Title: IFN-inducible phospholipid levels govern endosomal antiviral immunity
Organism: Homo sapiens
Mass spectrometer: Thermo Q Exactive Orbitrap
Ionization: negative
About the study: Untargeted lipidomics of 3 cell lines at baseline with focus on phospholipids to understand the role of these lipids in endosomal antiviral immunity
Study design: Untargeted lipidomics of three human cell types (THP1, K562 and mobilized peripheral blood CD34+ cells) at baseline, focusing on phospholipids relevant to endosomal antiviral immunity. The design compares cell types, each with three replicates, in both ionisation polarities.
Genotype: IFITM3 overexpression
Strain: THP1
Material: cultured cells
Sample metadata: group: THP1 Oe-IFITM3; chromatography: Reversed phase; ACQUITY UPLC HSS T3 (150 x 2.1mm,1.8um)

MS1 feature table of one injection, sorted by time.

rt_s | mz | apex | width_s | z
133 | 237.9752 | 8.0e3 | 12 | -
133 | 268.1931 | 4.8e3 | 15 | -
133 | 192.9115 | 4.3e3 | 11 | -
134 | 178.9601 | 1.2e4 | 74 | -
134 | 211.1456 | 6.5e3 | 100 | -
134 | 233.1051 | 5.0e3 | 19 | -
134 | 207.1254 | 4.9e3 | 44 | -
135 | 269.1519 | 1.1e4 | 99 | -
135 | 199.8929 | 6.1e3 | 94 | -
135 | 228.1249 | 4.7e3 | 11 | -
135 | 238.1569 | 4.5e3 | 3 | -
135 | 225.0625 | 1.5e4 | 5 | -
135 | 192.1144 | 1.2e4 | 120 | -
135 | 264.1365 | 4.4e3 | 15 | -
135 | 377.9870 | 4.3e3 | 8 | -
136 | 166.0402 | 1.8e4 | 4 | -
136 | 150.0087 | 8.7e3 | 5 | -
136 | 215.0940 | 6.5e3 | 85 | -
136 | 157.0615 | 6.2e3 | 101 | -
136 | 171.1137 | 5.2e3 | 54 | -
136 | 226.1203 | 5.0e3 | 20 | -
136 | 183.0667 | 4.3e3 | 12 | -
136 | 320.9024 | 4.3e3 | 22 | -
136 | 165.8371 | 6.0e3 | 40 | -
136 | 342.9678 | 5.5e3 | 62 | -
136 | 211.0633 | 4.7e3 | 5 | -
136 | 224.9662 | 4.3e3 | 15 | -
137 | 151.0396 | 8.3e4 | 4 | 1
137 | 223.0289 | 3.2e4 | 4 | -
137 | 241.0397 | 5.2e3 | 2 | -
137 | 181.9472 | 5.1e3 | 55 | -
137 | 174.0018 | 4.2e3 | 5 | -
137 | 203.0297 | 1.1e4 | 44 | -
137 | 192.9588 | 4.8e3 | 61 | -
137 | 258.9018 | 4.3e3 | 5 | -
137 | 193.0871 | 4.2e3 | 6 | -
138 | 206.9064 | 6.1e3 | 65 | -
138 | 186.0784 | 5.3e3 | 49 | -
138 | 255.1613 | 4.7e3 | 47 | -
139 | 203.0233 | 7.4e4 | 123 | -
139 | 268.9843 | 2.2e4 | 3 | -
139 | 208.9505 | 1.4e4 | 95 | -
139 | 252.1364 | 5.5e3 | 35 | -
139 | 201.8592 | 5.0e3 | 35 | -
139 | 228.1612 | 4.6e3 | 16 | -
139 | 387.0279 | 4.2e3 | 6 | -
139 | 335.0577 | 1.8e4 | 3 | -
139 | 161.0241 | 1.6e4 | 3 | -
139 | 312.9745 | 1.2e4 | 3 | -
139 | 243.1610 | 5.0e3 | 41 | -
139 | 562.9085 | 4.8e3 | 6 | -
140 | 178.9428 | 4.7e3 | 26 | -
140 | 171.0273 | 4.5e3 | 37 | -
140 | 172.1422 | 4.4e3 | 6 | -
141 | 204.0267 | 6.1e3 | 59 | -
141 | 237.9735 | 5.4e3 | 7 | -
141 | 248.5826 | 5.1e3 | 11 | -
141 | 164.0714 | 4.4e3 | 57 | -
141 | 174.9339 | 7.9e3 | 75 | -
141 | 283.1676 | 7.1e3 | 15 | -
141 | 277.1682 | 4.3e3 | 6 | -
142 | 189.8639 | 6.5e3 | 58 | -
142 | 171.0773 | 5.1e3 | 67 | -
143 | 153.1029 | 3.3e4 | 7 | -
143 | 178.0621 | 6.0e3 | 96 | -
143 | 246.1257 | 5.6e3 | 9 | -
143 | 226.1203 | 5.3e3 | 12 | -
143 | 1365.9789 | 4.8e3 | 10 | -
143 | 181.0870 | 5.9e3 | 153 | -
143 | 341.1104 | 5.3e3 | 31 | -
145 | 160.8924 | 2.6e4 | 109 | -
145 | 254.9983 | 6.4e3 | 72 | -
145 | 289.1684 | 5.0e3 | 42 | -
145 | 160.0877 | 4.4e3 | 7 | -
145 | 305.0244 | 5.8e3 | 27 | -
145 | 195.0777 | 4.8e3 | 16 | -
145 | 387.0279 | 4.3e3 | 6 | -
146 | 237.9750 | 6.4e3 | 3 | -
146 | 218.0940 | 5.2e3 | 9 | -
146 | 212.9109 | 1.7e4 | 109 | -
146 | 220.9965 | 1.2e4 | 128 | -
146 | 214.1534 | 5.1e3 | 9 | -
146 | 218.9996 | 4.6e3 | 51 | -
146 | 239.1409 | 4.4e3 | 7 | -
147 | 272.8495 | 5.4e3 | 77 | -
147 | 255.2477 | 5.1e3 | 8 | -
147 | 195.1392 | 4.8e3 | 19 | -
147 | 285.2083 | 4.3e3 | 14 | -
147 | 180.1142 | 5.2e3 | 110 | -
147 | 379.9489 | 4.5e3 | 39 | -
147 | 328.9522 | 4.2e3 | 11 | -
148 | 152.0349 | 4.3e3 | 17 | -
148 | 151.0872 | 2.3e4 | 123 | -
148 | 157.0516 | 1.1e4 | 87 | -
148 | 229.1816 | 6.0e3 | 24 | -
148 | 513.2574 | 5.1e3 | 6 | -
148 | 295.2655 | 4.6e3 | 11 | -
149 | 150.0668 | 4.7e4 | 84 | -
149 | 164.0826 | 3.9e4 | 122 | -
149 | 153.1029 | 3.5e4 | 6 | -
149 | 204.1145 | 1.2e4 | 100 | -
149 | 182.0935 | 1.1e4 | 93 | -
149 | 175.0624 | 6.8e3 | 33 | -
149 | 263.1525 | 6.3e3 | 79 | -
149 | 270.1472 | 5.7e3 | 94 | -
149 | 222.0889 | 5.2e3 | 12 | -
149 | 453.2362 | 5.0e3 | 6 | -
150 | 191.0827 | 6.0e3 | 101 | -
150 | 253.1456 | 5.8e3 | 5 | -
150 | 165.0191 | 4.7e3 | 13 | -
150 | 336.8797 | 4.6e3 | 33 | -
151 | 271.1928 | 6.5e3 | 20 | -
151 | 1265.9855 | 4.8e3 | 8 | -
151 | 188.0102 | 1.9e4 | 126 | -
151 | 363.9005 | 5.5e3 | 53 | -
151 | 289.9468 | 4.9e3 | 52 | -
152 | 191.9839 | 2.1e4 | 130 | -
152 | 168.1140 | 6.4e3 | 97 | -
152 | 385.9658 | 4.1e3 | 3 | -
152 | 355.9111 | 4.8e3 | 11 | -
153 | 203.9910 | 1.1e4 | 137 | -
153 | 165.0779 | 4.5e3 | 12 | -
153 | 197.0822 | 4.2e3 | 4 | -
153 | 192.9588 | 4.1e3 | 12 | -
154 | 191.0939 | 1.1e4 | 85 | -
154 | 179.0938 | 7.5e3 | 25 | -
154 | 513.2571 | 5.6e3 | 4 | -
154 | 213.1249 | 5.0e3 | 34 | -
154 | 283.1676 | 4.2e3 | 9 | -
155 | 150.0015 | 2.4e4 | 5 | -
155 | 244.1211 | 4.3e3 | 12 | -
155 | 170.0934 | 4.3e3 | 7 | -
155 | 176.9601 | 7.6e3 | 75 | -
156 | 199.1090 | 5.4e3 | 53 | -
156 | 161.0829 | 5.0e3 | 27 | -
156 | 217.8544 | 4.7e3 | 7 | -
156 | 402.0122 | 4.7e3 | 20 | -
156 | 168.0664 | 4.5e3 | 47 | -
156 | 151.0702 | 4.4e3 | 12 | -
156 | 210.1252 | 7.0e3 | 25 | -
156 | 167.1075 | 5.3e3 | 31 | -
156 | 211.9197 | 4.9e3 | 13 | -
156 | 370.9244 | 4.8e3 | 11 | -
156 | 216.1148 | 4.4e3 | 4 | -
157 | 236.9778 | 3.4e4 | 157 | -
157 | 257.0893 | 4.8e3 | 3 | -
157 | 307.0505 | 4.7e3 | 3 | -
157 | 369.1604 | 4.4e3 | 5 | -
157 | 202.1087 | 4.1e3 | 5 | -
158 | 225.1114 | 7.3e4 | 5 | 1
158 | 319.0711 | 6.2e4 | 5 | -
158 | 320.0685 | 5.6e4 | 5 | -
158 | 178.0985 | 5.6e4 | 122 | -
158 | 285.1207 | 5.5e4 | 4 | 1
158 | 153.1029 | 4.1e4 | 9 | -
158 | 301.0983 | 3.4e4 | 5 | -
158 | 271.1050 | 2.9e4 | 5 | 1
158 | 211.0954 | 2.7e4 | 5 | -
158 | 176.0828 | 2.4e4 | 110 | -
158 | 306.0532 | 2.3e4 | 5 | -
158 | 321.0656 | 2.0e4 | 5 | -
158 | 287.0827 | 2.0e4 | 4 | -
158 | 211.1092 | 1.7e4 | 121 | -
158 | 205.1097 | 1.4e4 | 111 | -
158 | 159.0673 | 1.4e4 | 105 | -
158 | 305.0554 | 1.2e4 | 5 | -
158 | 207.1142 | 9.5e3 | 86 | -
158 | 243.0339 | 9.5e3 | 4 | -
158 | 250.1207 | 9.0e3 | 29 | -
158 | 401.0745 | 6.1e3 | 3 | -
158 | 243.1358 | 5.8e3 | 25 | -
158 | 255.2476 | 5.7e3 | 7 | -
158 | 259.0497 | 5.5e3 | 3 | -
158 | 165.0779 | 5.5e3 | 5 | -
158 | 377.9161 | 5.5e3 | 77 | -
158 | 376.9183 | 5.2e3 | 44 | -
158 | 205.1601 | 4.7e3 | 31 | -
158 | 256.1312 | 4.1e3 | 6 | -
158 | 190.0986 | 2.3e4 | 132 | -
158 | 183.1139 | 2.0e4 | 110 | -
158 | 217.1099 | 1.5e4 | 113 | -
158 | 188.0830 | 1.1e4 | 84 | -
158 | 262.0632 | 9.3e3 | 4 | -
158 | 169.0617 | 8.4e3 | 34 | -
158 | 192.0780 | 8.1e3 | 23 | -
158 | 231.1356 | 6.1e3 | 69 | -
158 | 238.1205 | 5.8e3 | 12 | -
158 | 161.8853 | 5.5e3 | 77 | -
158 | 262.1572 | 5.4e3 | 37 | -
158 | 239.1408 | 5.2e3 | 8 | -
158 | 175.0875 | 5.1e3 | 23 | -
159 | 160.9765 | 6.9e3 | 62 | -
159 | 200.9039 | 4.5e3 | 18 | -
159 | 236.8711 | 4.4e3 | 7 | -
159 | 242.8736 | 4.4e3 | 36 | -
160 | 190.9861 | 6.1e3 | 60 | -
160 | 228.0648 | 5.4e3 | 6 | -
160 | 289.1682 | 5.3e3 | 8 | -
160 | 175.9524 | 4.4e3 | 18 | -
160 | 202.9399 | 4.2e3 | 24 | -
160 | 223.0289 | 5.5e4 | 4 | -
160 | 202.0295 | 1.4e4 | 3 | -
160 | 260.9643 | 1.0e4 | 25 | -
160 | 224.1410 | 9.2e3 | 95 | -
160 | 241.0396 | 7.1e3 | 4 | -
160 | 225.0259 | 6.3e3 | 3 | -
160 | 295.9126 | 5.5e3 | 55 | -
161 | 152.0461 | 4.9e3 | 91 | -
161 | 222.0890 | 4.5e3 | 24 | -
161 | 197.0823 | 4.4e3 | 23 | -
161 | 295.2655 | 4.4e3 | 14 | -
161 | 170.0820 | 7.0e3 | 23 | -
161 | 1380.9950 | 4.9e3 | 14 | -
161 | 363.9005 | 4.5e3 | 31 | -
162 | 296.1628 | 4.6e3 | 13 | -
162 | 243.1973 | 4.3e3 | 48 | -
163 | 183.1390 | 1.2e4 | 260 | -
163 | 186.1216 | 4.1e3 | 6 | -
163 | 359.0164 | 5.1e3 | 43 | -
164 | 174.9922 | 2.4e4 | 143 | -
164 | 513.2576 | 1.5e4 | 3 | -
165 | 298.2482 | 5.4e3 | 5 | -
165 | 192.9588 | 4.7e3 | 20 | -
166 | 237.9749 | 6.6e3 | 18 | -
166 | 223.1458 | 6.4e3 | 25 | -
166 | 1265.9838 | 5.5e3 | 6 | -
166 | 277.1682 | 4.5e3 | 6 | -
166 | 393.9644 | 4.4e3 | 25 | -
166 | 201.0781 | 4.1e3 | 16 | -
167 | 240.9694 | 9.5e3 | 91 | -
167 | 236.9929 | 7.0e3 | 103 | -
167 | 195.1028 | 5.7e3 | 68 | -
167 | 222.8787 | 5.6e3 | 85 | -
167 | 253.1456 | 5.4e3 | 52 | -
167 | 176.8952 | 4.8e3 | 31 | -
167 | 237.9793 | 4.7e3 | 6 | -
167 | 387.0279 | 4.3e3 | 7 | -
167 | 160.9755 | 6.4e3 | 15 | -
167 | 255.2475 | 5.7e3 | 5 | -
167 | 363.9715 | 4.5e3 | 16 | -
167 | 223.1093 | 4.3e3 | 20 | -
168 | 154.1063 | 4.2e3 | 23 | -
168 | 202.0295 | 1.2e4 | 6 | -
168 | 243.1256 | 7.2e3 | 68 | -
168 | 161.0717 | 5.5e3 | 93 | -
169 | 434.1871 | 8.0e3 | 2 | -
169 | 358.9452 | 4.9e3 | 43 | -
169 | 164.0463 | 4.7e3 | 41 | -
169 | 224.1047 | 5.2e3 | 16 | -
170 | 153.0553 | 5.4e3 | 85 | -
170 | 193.0871 | 4.7e3 | 33 | -
170 | 228.1249 | 4.1e3 | 26 | -
170 | 171.0673 | 1.4e4 | 120 | -
170 | 345.0006 | 4.9e3 | 98 | -
171 | 228.1611 | 4.7e3 | 12 | -
171 | 207.1254 | 4.5e3 | 15 | -
172 | 287.1524 | 4.6e3 | 12 | -
172 | 237.9721 | 4.5e3 | 4 | -
172 | 171.1137 | 4.4e3 | 22 | -
173 | 153.1029 | 3.3e4 | 19 | -
173 | 155.1073 | 1.2e4 | 11 | -
173 | 201.0621 | 5.8e3 | 82 | -
173 | 198.0782 | 4.4e3 | 18 | -
173 | 156.0563 | 4.4e3 | 15 | -
173 | 379.9490 | 5.2e3 | 17 | -
174 | 240.9097 | 6.2e3 | 9 | -
174 | 239.0779 | 5.4e3 | 34 | -
175 | 212.1296 | 4.6e3 | 13 | -
175 | 186.1217 | 4.4e3 | 13 | -
175 | 242.1847 | 4.3e3 | 16 | -
175 | 330.9849 | 4.2e3 | 3 | -
175 | 362.9733 | 4.2e3 | 9 | -
175 | 206.9063 | 4.1e3 | 10 | -
176 | 221.9586 | 7.7e4 | 239 | -
176 | 230.1227 | 6.5e3 | 3 | -
176 | 249.1367 | 5.8e3 | 84 | -
176 | 359.0164 | 4.5e3 | 15 | -
176 | 201.8592 | 4.5e3 | 32 | -
176 | 305.0244 | 4.5e3 | 22 | -
176 | 298.2482 | 4.4e3 | 15 | -
176 | 159.8846 | 4.3e3 | 7 | -
176 | 188.8878 | 4.1e3 | 7 | -
177 | 453.2361 | 5.7e3 | 4 | -
177 | 356.9090 | 5.2e3 | 33 | -
177 | 202.0295 | 1.4e4 | 4 | -
177 | 258.9018 | 5.6e3 | 18 | -
177 | 255.2470 | 5.2e3 | 4 | -
178 | 237.9730 | 5.8e3 | 9 | -
178 | 183.0668 | 4.8e3 | 17 | -
178 | 384.9678 | 4.5e3 | 15 | -
178 | 299.2605 | 4.7e3 | 11 | -
178 | 355.9109 | 4.2e3 | 5 | -
180 | 179.1018 | 7.3e3 | 66 | -
180 | 172.0978 | 5.8e3 | 51 | -
180 | 243.1359 | 4.4e3 | 29 | -
180 | 206.9806 | 6.1e3 | 122 | -
180 | 243.1610 | 5.4e3 | 35 | -
181 | 175.9524 | 4.5e3 | 46 | -
181 | 270.2087 | 1.3e4 | 3 | -
181 | 204.9407 | 6.0e3 | 4 | -
182 | 237.1867 | 4.7e3 | 70 | -
182 | 270.9761 | 4.5e3 | 10 | -
184 | 177.1032 | 4.6e3 | 24 | -
184 | 160.9765 | 6.0e3 | 39 | -
184 | 192.9115 | 4.8e3 | 89 | -
184 | 384.1779 | 4.3e3 | 7 | -
185 | 229.1816 | 7.5e3 | 6 | -
185 | 210.9317 | 6.0e3 | 27 | -
185 | 294.9147 | 4.8e3 | 17 | -
185 | 186.1136 | 4.7e3 | 7 | -
185 | 325.3129 | 4.5e3 | 8 | -
185 | 341.8951 | 4.3e3 | 6 | -
185 | 211.0633 | 4.2e3 | 36 | -
185 | 215.1294 | 5.3e3 | 78 | -
185 | 188.8660 | 4.5e3 | 6 | -
186 | 153.1029 | 2.6e4 | 14 | -
186 | 239.9135 | 1.0e4 | 65 | -
186 | 184.8897 | 4.4e3 | 14 | -
186 | 257.9258 | 4.3e3 | 37 | -
186 | 453.2362 | 1.8e4 | 5 | 1
186 | 211.8505 | 4.2e3 | 6 | -
187 | 161.0717 | 4.6e3 | 36 | -
187 | 191.0827 | 4.4e3 | 16 | -
188 | 362.9715 | 4.9e4 | 3 | 1
189 | 424.9717 | 5.1e3 | 6 | -
191 | 221.1552 | 6.2e3 | 3 | -
191 | 247.1207 | 4.7e3 | 10 | -
192 | 293.1774 | 2.1e4 | 4 | -
192 | 236.1053 | 1.1e4 | 7 | -
192 | 237.9752 | 6.2e3 | 8 | -
192 | 211.0636 | 4.3e3 | 11 | -
192 | 232.8701 | 4.1e3 | 11 | -
193 | 223.0205 | 4.3e3 | 37 | -
194 | 342.8935 | 4.3e3 | 13 | -
194 | 176.9702 | 1.5e4 | 213 | -
195 | 178.9657 | 6.6e3 | 107 | -
196 | 499.1650 | 4.2e3 | 5 | -
196 | 242.8737 | 4.1e3 | 3 | -
197 | 204.9407 | 4.3e3 | 23 | -
197 | 353.0008 | 5.3e3 | 30 | -
197 | 154.9279 | 4.4e3 | 19 | -
198 | 170.8331 | 5.6e3 | 46 | -
198 | 258.9017 | 4.2e3 | 7 | -
199 | 356.9090 | 4.8e3 | 27 | -
199 | 306.0780 | 4.2e3 | 12 | -
199 | 198.1138 | 4.1e3 | 40 | -
200 | 384.9679 | 4.2e3 | 9 | -
200 | 222.9563 | 2.0e4 | 184 | -
201 | 330.9847 | 4.4e3 | 45 | -
202 | 237.9753 | 6.9e3 | 4 | -
202 | 355.9110 | 4.3e3 | 23 | -
203 | 255.1613 | 4.9e3 | 117 | -
204 | 249.0842 | 5.7e3 | 18 | -
204 | 200.1375 | 4.2e3 | 17 | -
205 | 249.1503 | 4.1e3 | 6 | -
206 | 449.1520 | 8.3e3 | 3 | -
207 | 337.1885 | 4.3e4 | 4 | 1
207 | 236.8711 | 4.9e3 | 21 | -
207 | 214.9063 | 4.3e3 | 12 | -
207 | 291.1827 | 1.6e4 | 4 | -
207 | 416.0238 | 6.1e3 | 131 | -
207 | 211.0636 | 4.8e3 | 23 | -
207 | 180.1142 | 4.2e3 | 11 | -
208 | 172.9940 | 4.0e4 | 207 | -
208 | 175.9580 | 4.8e3 | 16 | -
208 | 239.8721 | 4.3e3 | 37 | -
208 | 236.9192 | 4.3e3 | 12 | -
208 | 239.0681 | 1.2e4 | 26 | -
208 | 159.8846 | 4.3e3 | 17 | -
208 | 291.0087 | 4.2e3 | 8 | -
209 | 208.9403 | 5.7e3 | 30 | -
209 | 285.2084 | 1.5e4 | 6 | 1
209 | 175.0624 | 5.2e3 | 16 | -
210 | 239.1661 | 3.1e4 | 4 | -
210 | 277.1457 | 1.4e4 | 3 | -
210 | 269.1325 | 1.0e4 | 2 | -
210 | 255.2229 | 4.5e3 | 18 | -
211 | 373.2725 | 7.1e3 | 4 | -
211 | 255.2477 | 5.4e3 | 12 | -
211 | 202.9836 | 4.4e3 | 38 | -
212 | 158.9779 | 6.2e3 | 97 | -
212 | 343.2142 | 4.2e3 | 11 | -
212 | 378.9510 | 4.1e3 | 5 | -
213 | 150.0668 | 2.8e4 | 3 | -
213 | 195.1393 | 1.3e4 | 4 | -
213 | 239.1297 | 1.2e4 | 5 | -
213 | 484.1571 | 4.6e3 | 29 | -
213 | 244.1386 | 2.4e4 | 4 | 1
213 | 285.1276 | 1.3e4 | 3 | -
213 | 394.9775 | 1.0e4 | 2 | -
213 | 166.0620 | 4.2e3 | 11 | -
214 | 241.0730 | 1.8e4 | 33 | 2
214 | 190.8884 | 6.6e3 | 96 | -
214 | 242.1849 | 5.4e3 | 29 | -
215 | 150.0668 | 2.7e4 | 5 | -
215 | 1365.9790 | 4.4e3 | 5 | -
215 | 483.1539 | 1.2e4 | 35 | -
215 | 288.9489 | 5.3e3 | 35 | -
215 | 283.1676 | 4.2e3 | 3 | -
216 | 301.1604 | 7.7e3 | 4 | -
